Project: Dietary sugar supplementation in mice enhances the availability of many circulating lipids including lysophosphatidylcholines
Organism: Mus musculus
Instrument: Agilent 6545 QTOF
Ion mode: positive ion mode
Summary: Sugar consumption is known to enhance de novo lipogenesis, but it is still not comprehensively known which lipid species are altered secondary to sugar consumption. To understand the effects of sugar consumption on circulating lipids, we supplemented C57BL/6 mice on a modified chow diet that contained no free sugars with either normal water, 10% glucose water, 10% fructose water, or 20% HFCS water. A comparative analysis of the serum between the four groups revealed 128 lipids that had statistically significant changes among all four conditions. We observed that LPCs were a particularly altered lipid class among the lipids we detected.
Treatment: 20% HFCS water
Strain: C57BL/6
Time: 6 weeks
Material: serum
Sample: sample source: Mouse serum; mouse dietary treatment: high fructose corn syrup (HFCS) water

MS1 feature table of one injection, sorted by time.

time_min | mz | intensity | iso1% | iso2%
18.56 | 826.6 | 3.3e2 | - | -
18.56 | 529.5 | 1.9e3 | 36 | -
18.56 | 1484.9 | 9.1e2 | 84 | -
18.56 | 1170.2 | 5.2e2 | - | -
18.56 | 798.5 | 3.4e2 | - | -
18.57 | 826.6 | 2.1e3 | 48 | 23
18.57 | 811.1 | 1.5e3 | 29 | -
18.57 | 1506.9 | 8.8e2 | 92 | -
18.57 | 761.6 | 6.0e2 | - | -
18.58 | 754.6 | 2.1e3 | 56 | 13
18.58 | 833.7 | 1.9e3 | 53 | 19
18.58 | 776.5 | 5.6e2 | - | -
18.58 | 748.5 | 4.0e2 | - | -
18.58 | 1159.3 | 3.7e2 | - | -
18.59 | 689.5 | 2.5e3 | 42 | -
18.59 | 780.6 | 7.6e2 | 55 | -
18.59 | 777.6 | 7.1e2 | - | -
18.59 | 728.6 | 6.5e2 | 59 | -
18.59 | 369.4 | 5.1e2 | - | -
18.60 | 846.7 | 4.8e2 | - | -
18.60 | 1008.5 | 4.8e2 | - | -
18.60 | 1169.7 | 3.7e2 | - | -
18.61 | 684.6 | 1.5e3 | 50 | -
18.61 | 705.5 | 5.7e2 | 62 | -
18.61 | 786.7 | 3.8e2 | - | -
18.61 | 936.6 | 4.1e2 | - | -
18.62 | 836.6 | 1.0e3 | - | -
18.64 | 374.4 | 7.8e2 | - | -
18.66 | 283.3 | 9.3e2 | - | -
18.66 | 484.4 | 5.6e2 | - | -
18.67 | 837.6 | 5.2e2 | - | -
18.69 | 429.4 | 3.7e2 | - | -
18.70 | 616.5 | 4.6e2 | - | -
18.70 | 704.5 | 3.2e2 | - | -
18.72 | 227.0 | 4.3e2 | - | -
18.73 | 784.6 | 7.8e2 | - | -
18.74 | 264.9 | 3.4e2 | - | -
18.75 | 730.6 | 7.0e2 | - | -
18.76 | 580.4 | 6.3e2 | - | -
18.76 | 746.6 | 3.8e2 | - | -
18.77 | 753.6 | 1.9e3 | 35 | -
18.77 | 794.6 | 5.6e2 | - | -
18.78 | 804.6 | 2.0e3 | 49 | 17
18.78 | 159.0 | 3.8e2 | - | -
18.79 | 756.6 | 1.6e3 | 45 | -
18.79 | 782.7 | 1.0e3 | 57 | -
18.79 | 738.6 | 4.1e2 | - | -
18.80 | 792.6 | 8.1e2 | 80 | -
18.82 | 607.4 | 7.0e2 | - | -
18.82 | 520.5 | 5.0e2 | - | -
18.82 | 1441.1 | 4.2e2 | 114 | -
18.84 | 1363.9 | 1.6e3 | 89 | -
18.85 | 721.5 | 2.0e3 | - | -
18.85 | 792.6 | 1.6e3 | 58 | -
18.85 | 722.5 | 1.6e3 | 34 | -
18.85 | 753.4 | 1.1e3 | - | -
18.85 | 1325.9 | 1.0e3 | 95 | -
18.85 | 770.4 | 6.1e2 | - | -
18.85 | 944.7 | 4.8e2 | 65 | -
18.85 | 702.4 | 1.7e3 | 42 | -
18.86 | 608.4 | 4.3e2 | - | -
18.86 | 743.4 | 3.5e2 | - | -
18.90 | 532.5 | 3.7e2 | - | -
18.91 | 660.6 | 7.9e2 | - | -
18.93 | 808.6 | 3.8e2 | - | -
18.94 | 665.5 | 1.1e3 | 43 | -
18.94 | 566.6 | 9.1e2 | 48 | -
18.94 | 548.5 | 6.0e2 | 46 | -
18.95 | 588.5 | 1.8e3 | 42 | -
18.95 | 610.2 | 5.1e2 | - | -
18.95 | 554.5 | 3.7e2 | - | -
18.95 | 809.7 | 3.3e2 | - | -
18.95 | 799.7 | 4.0e2 | - | -
18.95 | 653.7 | 3.9e2 | - | -
18.96 | 830.7 | 1.5e3 | 47 | -
18.96 | 159.0 | 3.6e2 | - | -
18.97 | 559.4 | 7.1e2 | - | -
18.99 | 691.5 | 3.3e2 | - | -
19.00 | 704.5 | 3.6e2 | - | -
19.02 | 575.5 | 3.9e2 | - | -
19.03 | 610.5 | 1.2e3 | 46 | -
19.03 | 631.5 | 6.6e2 | - | -
19.05 | 220.9 | 5.9e2 | - | -
19.06 | 788.6 | 1.8e3 | - | -
19.07 | 547.4 | 3.4e2 | - | -
19.08 | 866.7 | 7.2e2 | 88 | -
19.08 | 844.7 | 4.8e2 | - | -
19.10 | 840.7 | 3.8e2 | - | -
19.12 | 826.6 | 1.2e3 | - | -
19.13 | 849.5 | 3.8e2 | - | -
19.13 | 831.6 | 3.8e2 | - | -
19.14 | 657.5 | 1.1e3 | 55 | -
19.14 | 804.6 | 2.5e3 | 54 | -
19.15 | 575.4 | 3.3e2 | - | -
19.16 | 636.6 | 2.2e3 | 44 | -
19.16 | 827.6 | 6.4e2 | - | -
19.16 | 339.3 | 4.1e2 | - | -
19.16 | 601.5 | 4.1e2 | - | -
19.17 | 638.6 | 8.8e2 | 52 | -
19.17 | 573.4 | 7.2e2 | - | -
19.17 | 766.6 | 6.2e2 | - | -
19.18 | 369.4 | 7.8e2 | - | -
19.18 | 660.5 | 4.3e2 | - | -
19.19 | 652.6 | 5.1e2 | - | -
19.19 | 848.6 | 3.9e2 | - | -
19.21 | 264.9 | 4.8e2 | - | -
19.22 | 242.9 | 5.8e2 | - | -
19.22 | 484.4 | 4.2e2 | - | -
19.24 | 227.0 | 6.3e2 | - | -
19.25 | 788.6 | 9.0e2 | - | -
19.26 | 766.6 | 5.2e2 | - | -
19.29 | 714.6 | 1.1e3 | 47 | -
19.29 | 564.4 | 6.3e2 | 55 | -
19.29 | 674.6 | 6.1e2 | 59 | -
19.29 | 851.7 | 5.4e2 | - | -
19.29 | 779.8 | 5.1e2 | - | -
19.29 | 810.6 | 4.5e2 | - | -
19.29 | 828.7 | 5.1e2 | - | -
19.29 | 780.8 | 4.2e2 | - | -
19.30 | 824.6 | 4.9e2 | - | -
19.31 | 806.6 | 2.2e3 | 47 | 22
19.31 | 828.6 | 1.1e3 | 61 | -
19.31 | 850.7 | 9.0e2 | 42 | -
19.31 | 818.7 | 8.0e2 | 50 | -
19.31 | 850.6 | 7.4e2 | 51 | -
19.31 | 825.7 | 4.6e2 | - | -
19.31 | 704.5 | 3.8e2 | - | -
19.32 | 792.6 | 6.5e2 | 59 | -
19.32 | 766.6 | 4.9e2 | - | -
19.32 | 284.3 | 3.3e2 | - | -
19.33 | 741.6 | 1.1e3 | 38 | -
19.33 | 590.6 | 3.5e2 | - | -
19.34 | 792.6 | 7.3e2 | 52 | -
19.36 | 388.4 | 4.8e2 | - | -
19.36 | 748.5 | 3.3e2 | - | -
19.38 | 892.5 | 4.1e2 | - | -
19.38 | 716.4 | 3.8e2 | - | -
19.38 | 936.6 | 3.3e2 | - | -
19.40 | 836.7 | 2.0e3 | - | -
19.40 | 730.6 | 3.9e2 | - | -
19.43 | 893.6 | 3.9e2 | - | -
19.43 | 971.6 | 3.8e2 | - | -
19.44 | 903.7 | 9.4e2 | 56 | -
19.45 | 780.6 | 9.3e2 | 71 | -
19.45 | 802.6 | 6.9e2 | 38 | -
19.45 | 920.6 | 6.8e2 | - | -
19.45 | 534.5 | 3.6e2 | - | -
19.46 | 816.7 | 3.5e2 | - | -
19.47 | 788.6 | 6.0e2 | - | -
19.47 | 810.6 | 4.6e2 | - | -
19.48 | 743.6 | 8.0e2 | 47 | -
19.48 | 848.7 | 5.6e2 | - | -
19.48 | 609.6 | 3.9e2 | - | -
19.48 | 809.7 | 5.9e2 | 58 | -
19.49 | 787.7 | 1.2e3 | 60 | -
19.49 | 588.6 | 9.7e2 | - | -
19.49 | 822.6 | 6.5e2 | - | -
19.49 | 790.6 | 4.3e2 | - | -
19.51 | 548.5 | 5.2e2 | - | -
19.52 | 587.6 | 2.4e3 | - | -
19.52 | 788.7 | 5.9e2 | - | -
19.52 | 668.7 | 3.6e2 | - | -
19.52 | 818.7 | 3.6e2 | - | -
19.52 | 760.6 | 3.5e2 | - | -
19.53 | 816.6 | 7.4e2 | - | -
19.53 | 177.0 | 3.6e2 | - | -
19.53 | 732.6 | 6.3e2 | 54 | -
19.53 | 603.5 | 4.2e2 | - | -
19.54 | 227.0 | 5.1e2 | - | -
19.54 | 766.6 | 4.1e2 | - | -
19.54 | 754.6 | 4.0e2 | - | -
19.56 | 429.4 | 5.9e2 | - | -
19.57 | 445.4 | 1.5e3 | 31 | -
19.57 | 808.6 | 4.4e2 | - | -
19.57 | 549.4 | 3.8e2 | - | -
19.58 | 748.5 | 3.7e2 | - | -
19.58 | 817.7 | 4.5e2 | - | -
19.59 | 804.6 | 7.8e2 | 55 | -
19.61 | 826.6 | 5.2e2 | - | -
19.62 | 782.6 | 1.7e3 | 48 | -
19.63 | 788.6 | 3.8e2 | - | -
19.65 | 577.4 | 4.0e2 | - | -
19.65 | 649.5 | 3.2e2 | - | -
19.68 | 810.7 | 7.8e2 | - | -
19.68 | 242.9 | 5.4e2 | - | -
19.68 | 704.5 | 3.5e2 | - | -
19.68 | 668.5 | 4.3e2 | - | -
19.69 | 283.3 | 6.9e2 | - | -
19.69 | 792.6 | 4.5e2 | - | -
19.72 | 591.5 | 9.1e2 | 44 | -
19.74 | 792.7 | 9.3e2 | 56 | -
19.74 | 900.7 | 5.3e2 | 60 | -
19.74 | 917.6 | 3.7e2 | - | -
19.76 | 848.6 | 1.0e3 | 58 | -
19.76 | 648.6 | 3.9e2 | - | -
19.77 | 897.8 | 6.0e2 | 71 | -
19.77 | 758.6 | 4.7e2 | - | -
19.77 | 766.6 | 5.4e2 | - | -
19.78 | 890.6 | 3.4e2 | - | -
19.78 | 744.6 | 3.3e2 | - | -
